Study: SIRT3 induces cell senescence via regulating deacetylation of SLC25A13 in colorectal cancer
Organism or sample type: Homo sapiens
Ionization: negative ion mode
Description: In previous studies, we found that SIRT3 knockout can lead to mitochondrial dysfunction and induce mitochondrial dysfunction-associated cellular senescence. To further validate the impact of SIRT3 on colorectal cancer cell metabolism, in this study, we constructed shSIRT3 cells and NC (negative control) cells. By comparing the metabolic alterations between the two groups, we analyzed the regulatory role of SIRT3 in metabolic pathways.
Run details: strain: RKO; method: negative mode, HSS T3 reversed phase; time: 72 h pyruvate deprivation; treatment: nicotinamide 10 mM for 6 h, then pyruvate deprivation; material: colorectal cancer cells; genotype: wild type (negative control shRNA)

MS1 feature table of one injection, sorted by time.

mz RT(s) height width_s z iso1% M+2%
287.0873 489 6.6e6 4 - - -
293.0535 489 5.8e6 4 1 12 31
382.0989 489 5.2e6 3 - - -
310.1145 489 4.8e6 4 - - -
241.0817 489 4.2e6 4 - - -
125.0337 489 3.8e6 5 - - -
304.0774 489 2.6e6 4 - - -
284.0879 489 2.5e6 5 1 12 -
180.0649 489 2.5e6 4 - - -
378.0961 490 4.5e6 5 1 14 -
360.0858 490 3.6e6 5 - - -
387.0982 490 2.3e6 4 - - -
296.1127 491 5.6e6 5 1 15 -
582.1887 491 3.0e6 4 - - -
221.0918 491 2.7e6 4 - - -
265.0819 491 2.4e6 4 - - -
445.1381 492 5.0e6 5 1 17 -
88.0384 493 2.7e6 4 - - -
218.1019 494 4.5e8 4 1 10 1
437.2123 494 9.4e7 4 1 19 4
281.0978 494 1.5e7 6 1 11 2
472.1567 494 1.0e7 4 1 24 -
254.0788 494 5.9e6 5 1 9 31
411.1254 494 5.3e6 5 1 15 -
146.0804 494 5.0e6 4 - - -
316.1500 494 4.0e6 5 1 12 -
286.0896 494 3.9e6 5 1 11 -
459.1942 494 3.8e6 4 - - -
390.1325 494 2.8e6 4 - - -
490.1235 494 2.5e6 4 - - -
316.0788 494 2.2e6 4 - - -
392.1481 494 2.2e6 4 - - -
131.0331 494 3.2e6 8 - - -
357.0877 496 7.4e7 4 1 11 4
503.1436 496 3.6e6 4 1 20 -
174.0213 496 1.2e7 4 1 7 -
360.0858 496 4.7e6 4 1 13 -
203.0811 497 2.3e7 5 1 12 -
279.0975 497 3.0e6 4 - - -
271.0690 497 2.7e6 5 1 11 -
